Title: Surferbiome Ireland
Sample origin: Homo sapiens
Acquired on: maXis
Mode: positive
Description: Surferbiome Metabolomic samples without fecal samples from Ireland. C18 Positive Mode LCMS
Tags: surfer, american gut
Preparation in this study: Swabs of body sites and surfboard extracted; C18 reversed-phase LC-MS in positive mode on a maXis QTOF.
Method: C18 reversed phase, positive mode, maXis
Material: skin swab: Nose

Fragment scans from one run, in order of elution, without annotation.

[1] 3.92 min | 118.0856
118.0859   100
117.0663   11
118.1204   5

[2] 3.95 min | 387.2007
387.1958   100
352.2181   74
351.2188   71
184.1031   53
321.2457   50
385.2422   47
335.2208   45
354.2567   41
83.0843   39
369.2619   39
340.1229   37
125.0988   34
253.1119   34
342.1112   34
357.1261   33
307.0968   32
353.1799   32
316.2017   32

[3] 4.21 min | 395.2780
359.2555   100
377.2699   90
395.2764   80
211.1313   78
295.2296   68
119.0860   63
343.1917   57
375.2157   54
153.0912   53
191.1482   53
125.0949   53
349.1982   51
165.0886   50
207.1614   48
225.1962   46
393.2557   46
167.0739   45
256.0935   45

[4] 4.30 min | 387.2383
387.2415   100
385.2217   50
368.2423   49
353.2321   45
125.0955   43
385.2578   40
189.1134   39
371.2053   35
369.2653   32
155.1072   31
385.1659   31
227.1268   30
354.2372   29
235.0990   29
183.1051   28
253.0236   28
348.7045   26
141.0948   26

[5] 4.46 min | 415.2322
415.2335   100
125.0964   38
227.1274   31
189.1124   27
399.2394   26
139.1083   19
379.2479   19
413.2681   17
381.2152   15
271.1623   15
397.2169   14
295.1539   13
286.1346   12
381.2634   12
172.1347   12
228.1246   11
343.2209   11
219.0665   10

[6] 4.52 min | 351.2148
351.2151   100
349.1965   31
101.0606   21
197.1183   17
223.1163   17
322.1198   15
127.1108   15
189.0642   15
150.1371   14
163.1433   14
187.1177   14
199.1328   14
235.0932   14
110.0370   14
256.1289   14
184.0765   14
173.1145   13
179.1582   13

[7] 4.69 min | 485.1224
261.1078   100
227.1312   42
485.1262   33
469.2405   30
111.0799   29
155.1043   25
483.2579   25
189.1171   23
295.1944   22
233.0767   21
465.3419   21
96.0531   21
159.1187   19
372.2480   18
165.0888   17
245.0763   17
177.1088   17
85.0675   17

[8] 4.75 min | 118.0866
118.0859   100
85.6147   16

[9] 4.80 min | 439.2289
439.2306   100
95.0484   48
437.2700   39
112.0845   31
401.2657   28
437.2829   25
437.2160   23
173.1011   20
335.1053   19
375.2103   19
397.2211   19
177.0939   19
123.0784   18
137.0953   18
432.2542   18
236.1057   18
99.0450   17
201.1262   17

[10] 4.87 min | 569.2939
569.2941   100
567.3140   18
233.1497   17
409.2245   13
381.1831   12
213.1104   11
531.2913   10
167.0559   10
323.1808   10
95.0892   10
450.2796   9
104.1053   9
566.3748   9
227.1289   9
147.0474   9
267.1554   9
409.1803   9
381.2256   9

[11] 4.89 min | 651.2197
337.1049   100
338.1107   25
335.2188   22
649.4271   19
649.3143   16
336.2222   12
648.4110   12
649.3564   11
181.1217   10
337.1913   9
241.1510   8
240.1503   7
197.1112   7
195.0975   6
337.2182   6
339.1056   6
633.3781   6
367.1721   6

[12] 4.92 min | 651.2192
337.1045   100
335.2192   40
338.1087   19
649.4122   12
339.1013   11
649.4448   10
649.3968   8
336.2249   7
316.2842   7
325.2054   7
649.3557   7
529.2449   7
633.3604   7
189.1102   7
648.3957   7
209.1204   7
309.1751   6
182.0839   6
